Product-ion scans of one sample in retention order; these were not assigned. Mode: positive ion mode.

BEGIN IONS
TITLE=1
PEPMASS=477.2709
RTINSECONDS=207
131.0303 112
178.0605 117
197.1700 124
201.0456 107
216.8666 124
219.0836 117
238.1050 112
252.1060 117
297.1461 124
344.3346 133
405.2747 133
474.9176 143
475.2542 140
477.2680 999
END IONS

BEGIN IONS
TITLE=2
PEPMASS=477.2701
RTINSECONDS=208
86.0993 281
135.0492 335
199.0848 311
233.0832 275
283.0452 287
379.2875 299
380.0432 281
420.5138 341
430.8915 299
451.2063 275
454.7323 341
474.9398 497
475.2636 395
477.2645 999
END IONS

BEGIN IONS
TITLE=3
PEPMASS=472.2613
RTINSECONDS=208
86.0954 258
146.0946 157
227.0739 140
254.1437 297
399.0089 162
415.2569 160
432.2094 179
440.7273 165
442.4995 154
449.8723 190
461.2530 165
469.8010 176
470.2500 434
472.2564 999
END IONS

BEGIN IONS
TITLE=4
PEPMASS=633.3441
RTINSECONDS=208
201.1161 118
393.2065 111
462.1761 132
512.4791 120
551.3565 127
587.7239 115
613.2459 113
622.3482 106
622.3864 134
622.8364 191
630.3170 328
630.8345 120
631.3564 224
633.3393 999
END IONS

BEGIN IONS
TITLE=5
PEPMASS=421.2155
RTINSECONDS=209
133.0841 80
147.0530 72
148.0508 71
155.1002 71
166.0872 71
199.1213 70
217.1028 97
226.1159 89
233.1417 82
392.2111 76
393.2061 72
404.0305 70
419.2017 82
421.2128 999
END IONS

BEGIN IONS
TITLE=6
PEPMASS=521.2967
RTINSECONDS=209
280.7779 53
298.9833 60
343.2061 46
413.1765 59
445.3323 50
463.1987 69
469.5468 91
472.3393 50
479.2327 90
480.2433 109
492.5070 54
498.5070 50
519.2929 49
521.2916 999
END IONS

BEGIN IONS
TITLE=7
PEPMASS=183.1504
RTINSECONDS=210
82.0241 217
97.9687 304
111.1088 417
113.9628 999
115.0552 365
125.9825 321
155.9756 382
156.1399 747
157.1776 365
161.0940 374
165.0841 487
178.9907 356
179.1317 321
183.1525 660
END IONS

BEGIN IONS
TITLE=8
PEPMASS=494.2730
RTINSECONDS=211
91.0631 137
287.1491 137
327.8841 134
338.1552 184
395.2203 166
421.9633 137
473.2155 149
473.9056 149
479.5596 172
483.2382 169
483.7753 143
491.2549 157
491.7705 186
494.2731 999
END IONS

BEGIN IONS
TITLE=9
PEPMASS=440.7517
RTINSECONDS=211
113.0650 525
137.0638 626
144.0777 555
147.0459 757
166.0950 525
188.0973 999
233.0694 636
265.1647 515
284.1441 525
331.2158 535
372.1982 515
410.2308 656
410.9361 545
434.7275 666
END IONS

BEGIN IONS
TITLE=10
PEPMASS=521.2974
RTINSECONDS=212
199.0933 130
244.9326 125
358.9575 127
360.9347 133
375.8714 146
402.9359 143
405.1387 161
440.3936 140
479.2413 138
498.4851 219
504.9209 140
508.0093 146
510.0150 164
521.2903 999
END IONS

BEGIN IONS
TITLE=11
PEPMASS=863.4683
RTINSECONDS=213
117.0929 297
147.0555 252
221.0782 252
228.9270 320
267.1536 267
477.0366 328
530.3540 389
544.2070 282
664.0353 290
704.6602 290
732.7527 282
749.6680 320
766.2368 351
863.4664 999
END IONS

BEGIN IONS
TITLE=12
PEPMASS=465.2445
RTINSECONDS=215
89.0636 329
133.0874 257
226.1042 318
232.1280 441
261.1223 273
303.8939 346
305.1468 251
327.1644 285
358.8748 268
436.7556 346
437.2234 240
443.2073 279
450.1978 312
465.2383 999
END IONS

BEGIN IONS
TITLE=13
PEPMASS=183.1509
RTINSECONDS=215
97.9687 999
98.0317 255
114.9529 999
121.0624 914
125.9804 723
141.9585 616
142.1102 531
151.0645 510
156.1411 765
156.9708 850
159.9626 850
175.0243 382
177.9784 829
END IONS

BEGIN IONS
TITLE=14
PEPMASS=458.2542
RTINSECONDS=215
131.1124 547
147.0460 999
177.1098 698
184.0847 500
191.0753 622
194.0923 584
216.1087 905
217.0953 509
247.1102 575
250.1422 547
260.1322 980
282.1429 820
283.1393 528
347.4160 547
END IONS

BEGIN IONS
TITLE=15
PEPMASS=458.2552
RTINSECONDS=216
147.0456 999
148.0511 359
166.0953 405
183.0986 313
195.0842 281
204.0918 398
217.1073 333
221.1436 424
277.1544 287
283.1262 287
287.1361 340
347.8540 300
414.1198 281
415.7322 568
END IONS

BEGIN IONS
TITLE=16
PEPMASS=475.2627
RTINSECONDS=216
86.0958 611
89.0626 999
102.0580 555
110.0632 621
147.0509 688
177.1226 644
243.1496 788
284.1713 555
293.1693 566
296.0851 655
297.8855 566
345.2438 577
443.1241 555
472.5738 655
END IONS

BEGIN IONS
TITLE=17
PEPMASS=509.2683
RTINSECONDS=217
133.0875 77
139.0777 73
147.0509 79
166.0927 78
436.9163 73
459.2573 73
488.5945 116
488.9277 150
489.2560 82
493.9079 150
500.7608 69
507.2814 115
507.5755 73
509.2664 999
END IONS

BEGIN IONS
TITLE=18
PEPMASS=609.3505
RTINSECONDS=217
235.1043 86
290.1603 77
422.2459 94
439.8437 94
457.8220 79
480.8024 76
487.2389 76
509.8229 77
513.2596 89
515.2576 92
567.3019 107
568.2870 130
600.1822 97
609.3475 999
END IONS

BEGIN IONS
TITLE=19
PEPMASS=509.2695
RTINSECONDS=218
133.0828 141
188.1084 169
218.0988 157
230.2049 166
246.8353 138
261.1449 160
274.1295 145
348.1913 138
361.0560 157
448.1999 184
465.3292 169
488.9186 166
494.2480 175
509.2672 999
END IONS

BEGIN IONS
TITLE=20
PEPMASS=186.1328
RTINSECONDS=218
79.0348 247
105.9358 229
125.9892 253
126.9892 150
127.0917 259
145.9291 193
151.0743 223
153.0019 235
156.9758 169
162.0042 247
163.1160 999
164.1230 319
181.1240 265
END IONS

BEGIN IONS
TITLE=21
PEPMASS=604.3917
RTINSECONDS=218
140.0950 575
340.8856 405
395.2048 434
398.4854 396
411.3880 471
422.0699 452
422.4908 490
436.1762 434
498.6042 500
510.1638 415
555.0999 415
557.1823 424
602.8300 386
604.3878 999
END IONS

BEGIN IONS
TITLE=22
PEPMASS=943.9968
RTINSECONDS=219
169.0506 872
363.0423 999
389.0957 781
423.1241 745
510.8282 672
543.7106 763
563.8916 708
629.9663 708
643.8142 835
646.2489 636
706.5303 799
740.8613 691
745.3395 781
770.0291 636
END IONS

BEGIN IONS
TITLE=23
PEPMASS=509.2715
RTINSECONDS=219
89.0567 283
155.1048 368
166.0924 273
188.1027 273
217.0965 253
323.1653 239
359.2401 219
375.7672 219
397.0331 268
432.6811 234
436.9860 303
506.7817 219
507.2724 224
509.2651 999
END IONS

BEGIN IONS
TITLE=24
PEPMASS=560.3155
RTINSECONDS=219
227.1639 407
270.1559 407
333.8931 546
365.1143 453
366.8913 675
410.8270 472
468.5002 453
483.1636 472
503.3088 481
518.2948 472
531.5822 500
539.2722 444
539.8220 435
560.3148 999
END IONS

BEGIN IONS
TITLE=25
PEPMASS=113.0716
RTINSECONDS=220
86.0575 324
96.0761 260
103.0063 272
113.0724 999
END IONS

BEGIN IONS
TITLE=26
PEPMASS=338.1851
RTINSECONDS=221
81.0685 609
188.1053 999
206.9024 796
217.9163 593
225.0345 703
237.0288 515
241.1157 859
268.9345 828
293.1280 515
295.0893 468
314.8458 703
317.1084 531
328.8279 609
336.2191 328
END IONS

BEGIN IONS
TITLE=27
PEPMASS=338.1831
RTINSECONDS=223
89.0642 284
115.0381 423
148.9524 46
168.1132 407
177.1151 384
199.1298 323
204.1028 146
205.0187 238
206.0566 123
286.0984 254
293.0976 315
314.6696 453
338.1850 999
END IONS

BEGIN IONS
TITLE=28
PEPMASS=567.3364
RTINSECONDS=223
89.0567 239
95.0477 239
195.1255 198
226.9302 207
271.0851 203
314.1900 252
358.1590 230
454.9022 211
473.1609 207
547.9389 252
552.0201 194
552.6090 198
565.0162 288
567.3336 999
END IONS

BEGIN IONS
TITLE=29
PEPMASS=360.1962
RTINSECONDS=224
82.0312 646
153.0655 485
167.0754 500
207.0770 543
207.1600 999
217.8869 338
232.0852 925
247.1220 514
250.0866 529
302.0724 382
316.8712 587
331.1112 426
338.8427 500
338.9232 675
END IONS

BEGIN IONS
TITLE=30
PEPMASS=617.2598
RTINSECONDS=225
166.0871 224
210.1160 257
232.1428 262
254.1436 328
294.0243 224
338.9708 240
359.9187 284
397.9567 279
473.0914 257
560.6889 273
591.9840 289
614.3445 229
615.0299 268
617.2577 999
END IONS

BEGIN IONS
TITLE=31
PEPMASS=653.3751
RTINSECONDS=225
90.9738 210
115.0401 220
135.0654 265
179.0649 210
181.0505 245
232.1610 205
236.1814 205
237.1574 190
239.0876 255
324.6577 260
556.2098 260
559.9169 190
651.3752 195
653.3687 999
END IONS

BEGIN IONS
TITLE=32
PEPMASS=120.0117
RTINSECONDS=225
76.0157 319
84.9552 239
120.0095 999
END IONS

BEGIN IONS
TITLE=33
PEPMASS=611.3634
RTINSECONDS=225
271.1242 144
335.9493 144
429.8145 218
454.8213 148
483.3294 144
510.1718 148
516.1730 187
575.3068 202
587.0007 233
588.1143 163
591.9114 140
594.6340 194
608.3451 214
611.3588 999
END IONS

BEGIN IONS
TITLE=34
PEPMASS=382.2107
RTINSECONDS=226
166.0922 51
179.9682 66
191.0408 77
197.1056 75
210.1102 59
247.0847 75
297.1804 56
307.1577 76
331.2161 65
364.8708 52
374.1763 79
374.2763 59
380.2175 56
382.2068 999
END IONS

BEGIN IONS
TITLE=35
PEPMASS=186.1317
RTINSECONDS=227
84.9681 500
127.0945 390
142.9911 436
143.0744 654
143.9988 363
145.1057 409
146.0611 463
150.9593 518
151.0546 554
161.9812 445
162.8659 381
163.1146 999
181.0775 363
186.1313 690
END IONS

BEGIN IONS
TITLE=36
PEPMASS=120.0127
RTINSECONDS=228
78.9817 152
96.9947 232
120.0129 999
END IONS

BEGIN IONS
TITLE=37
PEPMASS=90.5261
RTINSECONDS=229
79.0187 204
79.3374 44
79.5192 214
88.0236 999
90.5244 343
END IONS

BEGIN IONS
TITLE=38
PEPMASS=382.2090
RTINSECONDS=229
133.0844 204
134.0851 88
155.0976 240
164.0789 102
177.1118 196
208.2639 74
213.0035 86
221.1392 98
254.1314 86
280.8716 86
285.1307 76
295.1889 102
345.2065 88
382.2050 999
END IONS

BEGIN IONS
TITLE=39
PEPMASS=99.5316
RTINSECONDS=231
87.0040 999
88.0220 984
89.0004 388
91.0269 731
97.0289 836
97.1298 104
END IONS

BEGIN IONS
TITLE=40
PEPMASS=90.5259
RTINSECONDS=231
79.0182 709
88.0031 200
88.0212 999
END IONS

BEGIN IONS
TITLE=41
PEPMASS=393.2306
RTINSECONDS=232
117.0885 530
133.0833 889
166.0922 630
173.1033 470
173.1242 600
176.0992 530
188.1025 999
210.1116 540
274.1520 480
329.4088 520
340.0335 470
359.4245 530
387.1049 569
390.9532 480
END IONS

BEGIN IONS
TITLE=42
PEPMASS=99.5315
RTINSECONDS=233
80.9916 466
87.0042 952
88.0210 723
97.0286 999
END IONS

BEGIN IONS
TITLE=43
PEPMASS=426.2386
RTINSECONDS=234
87.0394 243
89.0605 275
95.0497 275
155.0975 313
189.1079 297
215.1188 265
219.1102 248
374.9120 432
397.4098 324
407.2432 232
415.2046 443
416.7582 286
424.2114 275
426.2363 999
END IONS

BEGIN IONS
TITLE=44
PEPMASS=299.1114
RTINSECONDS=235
169.0506 211
183.0902 232
197.0472 211
199.1017 254
199.9445 265
211.0624 270
226.9512 211
258.9316 270
271.9142 232
279.0908 265
281.1646 238
295.1271 281
297.2383 265
299.1094 999
END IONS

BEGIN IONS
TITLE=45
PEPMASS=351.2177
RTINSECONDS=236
85.0946 233
183.1898 233
212.0899 255
232.0278 244
256.0275 244
268.2730 310
279.0975 223
283.0922 223
301.8860 266
329.3730 337
346.9080 271
349.1454 223
349.1714 250
351.2154 999
END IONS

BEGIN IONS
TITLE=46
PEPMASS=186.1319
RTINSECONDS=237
84.9608 180
115.9637 206
127.0935 206
132.9658 198
135.0794 183
139.0822 172
145.9530 168
163.1152 999
164.1192 281
178.1402 183
180.0459 240
181.1214 292
182.1328 176
186.1344 483
END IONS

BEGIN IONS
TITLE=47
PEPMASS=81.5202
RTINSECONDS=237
79.0178 999
79.0453 246
END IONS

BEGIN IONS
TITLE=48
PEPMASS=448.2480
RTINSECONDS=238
141.1657 649
143.1124 799
184.0928 749
203.8899 965
246.1107 999
267.1505 749
294.1713 583
308.1418 933
317.2045 882
359.2365 550
366.2023 550
386.2490 583
389.0528 732
432.8386 566
END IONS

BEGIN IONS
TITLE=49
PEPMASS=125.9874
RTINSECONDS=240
84.9605 999
92.0259 324
105.8701 422
END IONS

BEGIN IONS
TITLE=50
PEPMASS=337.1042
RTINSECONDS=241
159.1186 373
207.0717 267
222.7999 359
225.1090 345
232.0161 281
252.8965 408
255.0931 359
298.0457 281
306.3537 253
314.8712 408
317.9243 295
335.1827 605
335.2250 338
337.1017 999
END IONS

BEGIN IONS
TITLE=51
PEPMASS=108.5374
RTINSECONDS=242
85.2967 205
89.5098 372
90.9626 301
97.5146 320
97.5322 295
98.5108 999
END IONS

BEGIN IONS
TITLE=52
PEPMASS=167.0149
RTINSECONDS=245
125.9896 243
126.0116 307
138.0591 378
139.0634 400
143.9941 999
144.0586 314
155.9780 414
END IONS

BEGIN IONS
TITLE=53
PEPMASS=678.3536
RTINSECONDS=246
196.0909 263
261.1544 432
400.8470 310
428.9579 277
450.8521 257
462.8439 283
479.9649 304
532.8628 405
543.1779 270
613.7935 290
621.9159 297
632.7104 310
652.2344 412
678.3546 999
END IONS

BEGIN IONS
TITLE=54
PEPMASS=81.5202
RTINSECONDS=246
79.0152 999
79.4597 254
END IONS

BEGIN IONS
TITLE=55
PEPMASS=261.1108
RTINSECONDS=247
96.9927 123
112.9952 182
176.0018 161
206.0853 216
208.9561 114
219.1396 140
221.0901 212
221.1137 161
221.9574 161
248.1022 212
254.9500 178
255.0039 267
258.9958 300
261.1094 999
END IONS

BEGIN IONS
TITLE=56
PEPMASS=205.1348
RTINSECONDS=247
87.0394 405
117.9662 252
150.9691 387
170.9592 306
173.9891 369
179.0625 342
185.0709 450
200.0346 225
205.1319 999
END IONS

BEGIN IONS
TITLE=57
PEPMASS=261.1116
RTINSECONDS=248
143.0363 30
173.9550 107
194.9367 89
207.0056 72
213.9826 79
216.9253 87
216.9634 36
222.9392 83
236.8117 57
236.9433 87
251.1092 98
261.1093 999
END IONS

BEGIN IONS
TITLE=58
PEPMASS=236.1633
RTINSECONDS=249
117.9986 274
152.9476 274
155.0801 82
163.0715 301
176.1073 287
187.0758 274
197.0221 370
200.9357 240
236.1610 999
END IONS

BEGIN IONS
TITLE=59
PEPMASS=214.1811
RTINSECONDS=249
85.0653 201
126.9824 239
161.0990 410
161.1300 999
165.0355 119
171.0346 276
171.9853 239
179.1442 313
185.9269 164
189.0450 261
195.9571 224
196.0156 246
197.0193 343
198.2496 261
END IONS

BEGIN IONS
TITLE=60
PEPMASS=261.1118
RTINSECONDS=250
180.9516 77
194.1738 67
194.9061 104
198.9614 74
200.9329 74
213.8284 79
217.9253 72
221.8121 69
226.9362 54
227.1519 106
233.0712 75
248.0394 67
251.9924 64
261.1104 999
END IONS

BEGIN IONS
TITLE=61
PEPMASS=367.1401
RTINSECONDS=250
123.1126 256
156.1022 333
165.8720 83
181.0640 211
207.9911 154
254.9562 237
291.1159 211
300.1435 340
322.9115 346
342.2342 199
344.8958 282
365.1377 999
365.1866 314
365.2208 243
END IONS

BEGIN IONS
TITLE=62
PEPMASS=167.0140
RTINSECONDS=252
84.9589 999
121.0251 235
125.9872 999
126.0288 314
136.0264 136
139.9795 257
143.9949 849
145.0006 293
END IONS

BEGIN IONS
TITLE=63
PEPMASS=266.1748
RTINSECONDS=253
99.0879 543
134.9383 999
193.1910 825
200.9271 891
218.0396 304
239.0325 543
END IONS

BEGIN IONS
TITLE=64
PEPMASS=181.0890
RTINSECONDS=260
95.0519 393
105.0348 200
120.9725 360
121.0315 246
139.0406 999
140.0666 386
141.9561 273
157.9739 206
159.9725 186
160.9929 300
163.0435 260
181.0905 333
END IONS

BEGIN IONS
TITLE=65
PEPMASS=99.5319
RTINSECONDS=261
88.0241 354
97.0269 999
97.0867 56
END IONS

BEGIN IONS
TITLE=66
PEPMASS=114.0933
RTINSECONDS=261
86.0569 259
87.0616 366
114.0902 999
END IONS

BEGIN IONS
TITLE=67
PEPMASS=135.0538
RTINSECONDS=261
86.0606 180
115.9636 141
124.0124 215
135.0513 999
END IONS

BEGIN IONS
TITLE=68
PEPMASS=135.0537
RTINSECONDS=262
132.9681 73
135.0537 999
END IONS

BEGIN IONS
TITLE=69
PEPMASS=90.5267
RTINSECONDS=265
79.0167 519
81.5240 372
84.6640 160
87.0022 193
88.0239 999
88.2048 99
88.2328 57
END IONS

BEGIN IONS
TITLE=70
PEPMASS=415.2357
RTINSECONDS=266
86.0605 529
135.0885 576
167.0703 541
171.1013 646
208.8926 599
227.1288 999
283.0218 599
316.0434 588
327.1531 564
363.3037 552
367.9623 611
379.0900 635
379.8377 799
383.1902 576
END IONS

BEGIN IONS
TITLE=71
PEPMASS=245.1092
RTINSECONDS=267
107.9697 257
112.9675 318
124.1186 212
135.0525 999
187.1190 363
187.1463 288
188.1161 288
205.1353 212
209.9315 265
221.1341 303
221.1577 303
231.9973 340
239.1124 431
END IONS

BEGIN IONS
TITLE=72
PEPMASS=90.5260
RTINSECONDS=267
79.0184 358
85.5281 344
87.5242 385
88.0223 999
88.4365 135
90.5247 297
END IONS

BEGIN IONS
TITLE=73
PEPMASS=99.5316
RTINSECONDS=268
78.9038 562
86.0291 437
86.9205 712
88.0273 999
END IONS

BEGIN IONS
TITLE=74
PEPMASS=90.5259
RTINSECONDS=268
79.0174 441
79.5180 161
81.5204 175
85.9424 116
88.0229 999
88.5254 362
90.5266 133
END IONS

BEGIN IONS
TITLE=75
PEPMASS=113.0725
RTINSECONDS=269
97.0650 590
109.5148 409
113.0690 999
END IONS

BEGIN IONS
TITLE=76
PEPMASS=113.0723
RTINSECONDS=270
85.9019 197
86.0592 999
87.0690 704
98.0238 704
113.0688 884
END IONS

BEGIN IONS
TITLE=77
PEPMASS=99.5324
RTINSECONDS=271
88.0258 852
97.0286 999
END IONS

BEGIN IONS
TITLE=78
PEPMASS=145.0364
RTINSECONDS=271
96.8812 271
103.9614 345
104.0086 971
105.9992 308
121.9677 999
122.0184 289
123.9638 149
124.0125 457
125.9825 243
126.9847 411
131.9621 233
133.9860 401
143.0411 420
145.0338 485
END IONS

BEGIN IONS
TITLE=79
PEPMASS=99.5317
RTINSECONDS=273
97.0292 999
END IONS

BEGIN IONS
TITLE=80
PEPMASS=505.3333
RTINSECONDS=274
143.1148 186
166.0822 218
201.0965 182
223.1769 186
229.0053 222
230.9658 255
233.1168 182
311.1973 166
325.9243 255
414.9493 166
420.8569 182
440.8238 178
503.2288 166
505.3345 999
END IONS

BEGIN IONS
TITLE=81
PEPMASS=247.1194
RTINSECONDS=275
109.1448 329
113.9888 264
125.1000 253
134.9106 247
135.0514 999
136.0589 417
137.0629 294
157.0827 311
174.0336 323
186.0109 276
205.1227 270
225.0137 300
226.9421 329
247.1193 529
END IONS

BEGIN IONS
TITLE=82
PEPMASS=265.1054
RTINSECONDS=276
93.0668 312
109.0970 269
180.9569 319
207.1314 319
222.8916 333
225.0376 248
233.1956 283
237.0136 446
243.1087 361
263.0829 347
265.1036 999
END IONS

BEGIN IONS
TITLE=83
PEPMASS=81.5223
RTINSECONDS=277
79.0172 999
END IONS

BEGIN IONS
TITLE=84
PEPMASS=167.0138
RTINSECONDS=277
84.9590 378
125.9857 574
126.9688 228
128.0198 307
137.9865 417
143.9970 999
162.0115 173
END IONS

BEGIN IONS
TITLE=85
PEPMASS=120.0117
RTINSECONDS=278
78.9834 287
96.9927 294
105.9602 434
120.0109 999
END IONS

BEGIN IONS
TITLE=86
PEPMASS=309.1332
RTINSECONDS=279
120.0927 40
122.9825 92
161.0889 99
203.8047 97
221.1463 118
233.0409 84
267.1537 38
270.9314 71
275.2072 48
278.9647 78
282.8481 118
307.1895 82
307.2662 59
309.1292 999
END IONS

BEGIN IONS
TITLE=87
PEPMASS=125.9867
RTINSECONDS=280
84.9620 802
102.9882 999
115.0360 901
119.8966 246
120.9792 655
END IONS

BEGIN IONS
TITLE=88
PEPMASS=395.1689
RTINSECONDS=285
189.0832 189
208.1660 189
223.1292 156
235.0336 28
300.9122 218
351.9119 156
375.1389 133
395.1678 999
END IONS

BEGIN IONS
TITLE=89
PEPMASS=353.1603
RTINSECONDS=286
87.9211 297
162.0292 305
166.0641 264
179.0065 198
191.1453 413
229.8878 322
241.1343 454
268.1166 256
282.1392 264
290.1698 289
323.1580 248
331.2272 248
334.2710 256
353.1597 999
END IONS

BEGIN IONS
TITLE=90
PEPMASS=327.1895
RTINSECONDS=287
108.0918 306
109.0991 320
135.0504 999
136.0566 326
179.1104 292
182.0314 387
193.1193 251
215.1333 353
242.0278 258
250.9359 421
286.2784 258
314.2641 258
317.1477 299
319.3866 299
END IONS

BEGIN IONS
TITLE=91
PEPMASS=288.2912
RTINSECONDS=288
88.0723 146
89.0625 205
102.0901 230
106.0873 171
107.0893 159
113.0570 205
116.0709 188
215.1744 155
227.1013 196
247.1228 150
248.9395 150
257.8897 217
271.1968 222
288.2937 999
END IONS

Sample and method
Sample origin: Homo sapiens
Mass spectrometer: maXis
Clinical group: healthy
Material: hand skin swab
Method: C18 reverse phase, ESI positive, maXis
Extract: ethanol-water (1:1)
Study: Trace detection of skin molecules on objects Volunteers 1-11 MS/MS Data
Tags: proteomics
